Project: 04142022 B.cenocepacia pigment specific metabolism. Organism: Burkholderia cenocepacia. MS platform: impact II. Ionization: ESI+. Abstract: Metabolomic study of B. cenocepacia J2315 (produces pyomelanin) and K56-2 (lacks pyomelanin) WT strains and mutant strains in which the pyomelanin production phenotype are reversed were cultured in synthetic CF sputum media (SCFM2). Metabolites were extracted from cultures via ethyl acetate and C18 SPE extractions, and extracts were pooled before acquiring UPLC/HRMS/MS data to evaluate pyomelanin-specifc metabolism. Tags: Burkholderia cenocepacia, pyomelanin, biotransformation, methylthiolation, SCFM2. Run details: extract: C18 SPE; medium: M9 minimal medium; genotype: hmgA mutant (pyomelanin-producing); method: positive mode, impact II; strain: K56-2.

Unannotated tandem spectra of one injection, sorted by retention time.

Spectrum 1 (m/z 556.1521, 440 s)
strong (>30%): 181.086 556.151
medium (5-30%): 182.089 232.096 354.086 370.063 465.135 479.152 480.157 554.190

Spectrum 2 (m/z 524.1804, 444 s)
strong (>30%): 181.085 324.075 524.179
medium (5-30%): 182.089 232.096 261.064 309.052 325.077 326.071
weak (<5%): 492.154

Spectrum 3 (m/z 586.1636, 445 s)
strong (>30%): 181.086 586.161
medium (5-30%): 232.096 291.022 305.036 354.034 368.047 522.111 538.104 554.136

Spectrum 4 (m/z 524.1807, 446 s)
strong (>30%): 181.086 324.076 524.179
medium (5-30%): 182.089 232.096 261.065 309.052 325.078 326.073
weak (<5%): 492.153

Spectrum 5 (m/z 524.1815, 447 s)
strong (>30%): 181.086 324.076 524.180
medium (5-30%): 182.089 232.097 261.065 309.053 325.078 326.072
weak (<5%): 492.153

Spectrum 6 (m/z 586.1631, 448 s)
strong (>30%): 181.086 586.162
medium (5-30%): 232.098 291.022 305.036 354.032 368.048 522.113 538.105 554.136

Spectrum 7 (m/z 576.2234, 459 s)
strong (>30%): 181.086 324.076 492.155 576.222
medium (5-30%): 232.097 261.066 325.078 460.184 477.131 493.159

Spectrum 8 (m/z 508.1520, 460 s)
strong (>30%): 508.152
medium (5-30%): 134.027 163.024 266.174 373.135 478.104 492.117
weak (<5%): 181.087

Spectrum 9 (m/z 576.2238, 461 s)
strong (>30%): 181.086 324.076 492.155 576.223
medium (5-30%): 232.097 261.065 325.079 460.182 477.133 493.159

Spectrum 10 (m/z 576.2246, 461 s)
strong (>30%): 181.086 324.076 492.156 576.223
medium (5-30%): 232.098 261.065 460.182 477.132 478.138 493.160

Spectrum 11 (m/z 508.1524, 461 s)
strong (>30%): 508.151
medium (5-30%): 134.027 163.024 266.173 449.104 478.103 492.121 493.126

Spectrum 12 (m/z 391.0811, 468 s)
strong (>30%): 344.073 373.072 391.083
medium (5-30%): 269.087 296.070 297.078 298.085 315.075 326.064 345.069

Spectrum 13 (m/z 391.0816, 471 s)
strong (>30%): 344.072 373.071 391.081
medium (5-30%): 269.086 296.070 297.076 298.083 315.074 326.062 346.070

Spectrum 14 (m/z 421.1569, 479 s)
strong (>30%): 257.105 307.087 421.154
medium (5-30%): 222.035 246.033 260.051 260.079 274.065 290.086 403.143

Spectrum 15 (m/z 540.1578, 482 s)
strong (>30%): 540.156
medium (5-30%): 181.086 338.091 464.105 492.154 510.111 524.125 538.194
weak (<5%): 232.096 446.148

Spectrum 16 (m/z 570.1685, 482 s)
strong (>30%): 181.086 370.063 570.167
medium (5-30%): 182.090 232.097 307.053 371.065 372.060 538.142
weak (<5%): 340.017

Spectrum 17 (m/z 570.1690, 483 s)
strong (>30%): 181.086 370.063 570.167
medium (5-30%): 182.090 232.097 307.053 340.017 371.065 372.060 538.143

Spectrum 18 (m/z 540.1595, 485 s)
strong (>30%): 181.086 338.091 538.195 540.157
medium (5-30%): 182.090 340.086 464.106 492.156 510.111 524.125

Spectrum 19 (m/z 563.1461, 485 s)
strong (>30%): 181.086 363.040 563.144
medium (5-30%): 182.090 232.096 300.029 332.993 364.044 365.036 531.117

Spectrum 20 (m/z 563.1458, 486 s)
strong (>30%): 181.086 363.040 563.144
medium (5-30%): 182.089 232.097 300.030 364.043 365.037 531.119
weak (<5%): 315.036

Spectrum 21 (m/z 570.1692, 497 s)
strong (>30%): 181.086 370.063 570.167
medium (5-30%): 182.090 232.097 307.053 340.015 371.065 372.059 538.140

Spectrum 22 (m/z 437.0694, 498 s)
strong (>30%): 339.083 437.068
medium (5-30%): 312.100 313.059 342.058 343.065 344.071 357.037 377.028 390.059

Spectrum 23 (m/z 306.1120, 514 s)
strong (>30%): 85.076 130.068 174.040 178.071 222.043 306.113
medium (5-30%): 145.042 177.064 191.030 193.045

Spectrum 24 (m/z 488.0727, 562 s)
strong (>30%): 222.043 378.036 440.069
medium (5-30%): 174.041 188.055 288.067 346.064 349.040 393.060 422.058

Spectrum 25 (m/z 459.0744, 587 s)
strong (>30%): 380.056
medium (5-30%): 222.044 305.070 332.052 333.059 351.057 365.031 379.051 382.053 393.061

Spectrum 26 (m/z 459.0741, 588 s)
strong (>30%): 351.058 380.056
medium (5-30%): 222.043 305.070 332.052 333.060 365.033 379.051 382.053 393.060

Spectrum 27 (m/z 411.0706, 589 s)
strong (>30%): 305.071 351.059 380.056 393.060
medium (5-30%): 248.050 262.061 332.055 333.060 345.056 382.053

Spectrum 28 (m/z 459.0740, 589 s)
strong (>30%): 351.058 380.056
medium (5-30%): 222.043 305.071 332.053 333.060 365.033 382.053 393.060 411.071

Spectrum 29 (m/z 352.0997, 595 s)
strong (>30%): 205.045 219.020 268.030
medium (5-30%): 176.046 220.027 234.043 253.008 269.033 270.027 303.088

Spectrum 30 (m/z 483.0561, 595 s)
strong (>30%): 483.056
medium (5-30%): 260.019 342.057 369.039 374.029 375.037 385.070 388.044 403.027 404.028

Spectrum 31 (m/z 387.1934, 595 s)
strong (>30%): 175.015 331.130 387.192
medium (5-30%): 83.049 101.059 176.019 227.047 231.078 275.069 332.134

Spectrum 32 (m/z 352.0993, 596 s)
strong (>30%): 205.045 219.020 268.031
medium (5-30%): 176.047 220.027 234.044 237.017 253.007 270.026 303.088

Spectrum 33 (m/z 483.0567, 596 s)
strong (>30%): 483.057
medium (5-30%): 369.041 374.027 375.038 403.025 404.028 421.040 451.027
weak (<5%): 260.019 433.024

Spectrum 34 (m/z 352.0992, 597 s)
strong (>30%): 205.045 268.031
medium (5-30%): 176.047 219.020 220.026 234.043 237.016 253.007 270.026 303.088

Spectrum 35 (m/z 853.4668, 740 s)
strong (>30%): 853.469
weak (<5%): 89.060 105.070 850.521

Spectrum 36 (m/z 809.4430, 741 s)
strong (>30%): 809.443
weak (<5%): 105.070

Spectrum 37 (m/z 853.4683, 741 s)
strong (>30%): 853.469
weak (<5%): 89.060 105.070 850.520

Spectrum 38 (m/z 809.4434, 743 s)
strong (>30%): 809.443
weak (<5%): 105.071

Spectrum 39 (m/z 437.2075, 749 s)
strong (>30%): 195.012 297.065 307.138 437.209
medium (5-30%): 204.018 204.981 261.042 279.054 279.107 298.132

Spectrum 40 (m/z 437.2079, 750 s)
strong (>30%): 297.064 307.138 437.208
medium (5-30%): 195.013 204.017 204.981 261.043 279.054 279.107 298.132

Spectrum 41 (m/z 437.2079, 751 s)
strong (>30%): 297.065 307.138 437.208
medium (5-30%): 195.013 222.992 235.064 261.043 279.054 279.107 298.132

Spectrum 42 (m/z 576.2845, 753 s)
strong (>30%): 301.141
medium (5-30%): 149.023 205.086 279.159 302.144 437.208 437.710
weak (<5%): 223.044 251.076 279.106

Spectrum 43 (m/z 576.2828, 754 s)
strong (>30%): 301.141
medium (5-30%): 149.023 279.159 302.144 437.208 437.709
weak (<5%): 205.086 251.075 280.163 307.138

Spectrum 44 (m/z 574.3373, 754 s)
strong (>30%): 149.023 205.086 279.160 437.208
medium (5-30%): 195.012 204.018 280.163 297.066 301.141 437.711

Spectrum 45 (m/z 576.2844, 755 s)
strong (>30%): 301.141
medium (5-30%): 149.023 279.159 302.144 437.207 437.709
weak (<5%): 205.086 251.076 280.162 438.212

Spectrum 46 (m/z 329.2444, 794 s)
strong (>30%): 91.054 240.268
weak (<5%): 329.244

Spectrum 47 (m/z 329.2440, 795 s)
strong (>30%): 91.054 240.268
weak (<5%): 329.243

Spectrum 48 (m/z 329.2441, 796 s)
strong (>30%): 91.054 240.268
medium (5-30%): 329.245

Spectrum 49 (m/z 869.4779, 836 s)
strong (>30%): 869.482
weak (<5%): 105.071

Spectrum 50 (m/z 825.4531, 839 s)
strong (>30%): 825.456
weak (<5%): 199.095

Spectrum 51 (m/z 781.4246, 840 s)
strong (>30%): 781.428
weak (<5%): 199.094 243.120

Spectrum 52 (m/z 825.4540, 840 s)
strong (>30%): 825.456
weak (<5%): 199.095

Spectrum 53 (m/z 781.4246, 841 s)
strong (>30%): 781.430
weak (<5%): 171.063 243.120

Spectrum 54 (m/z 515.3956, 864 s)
strong (>30%): 112.028 350.257 350.758
medium (5-30%): 121.033 131.001 223.049 231.143 351.260 387.242 515.394

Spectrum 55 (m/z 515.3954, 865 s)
strong (>30%): 112.028 223.049 350.257 350.758
medium (5-30%): 121.033 131.001 231.143 351.262 387.241 515.395

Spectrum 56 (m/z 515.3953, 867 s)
strong (>30%): 112.028 350.257 350.760
medium (5-30%): 121.033 131.002 223.048 231.143 351.262 387.240 515.396

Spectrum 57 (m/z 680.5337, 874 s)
strong (>30%): 350.258 353.266
medium (5-30%): 231.143 350.759 351.261 354.270 515.395 515.897 516.398
weak (<5%): 387.243

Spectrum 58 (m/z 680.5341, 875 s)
strong (>30%): 350.257 353.266 515.396
medium (5-30%): 231.143 350.759 351.260 354.269 515.897 516.399
weak (<5%): 387.241

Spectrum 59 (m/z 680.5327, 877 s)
strong (>30%): 350.258 353.267
medium (5-30%): 231.143 350.760 351.261 354.270 515.396 515.898 516.400
weak (<5%): 387.242

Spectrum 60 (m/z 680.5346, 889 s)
strong (>30%): 350.258 353.266
medium (5-30%): 115.086 231.143 350.759 354.271 515.397 515.897
weak (<5%): 351.263 516.400
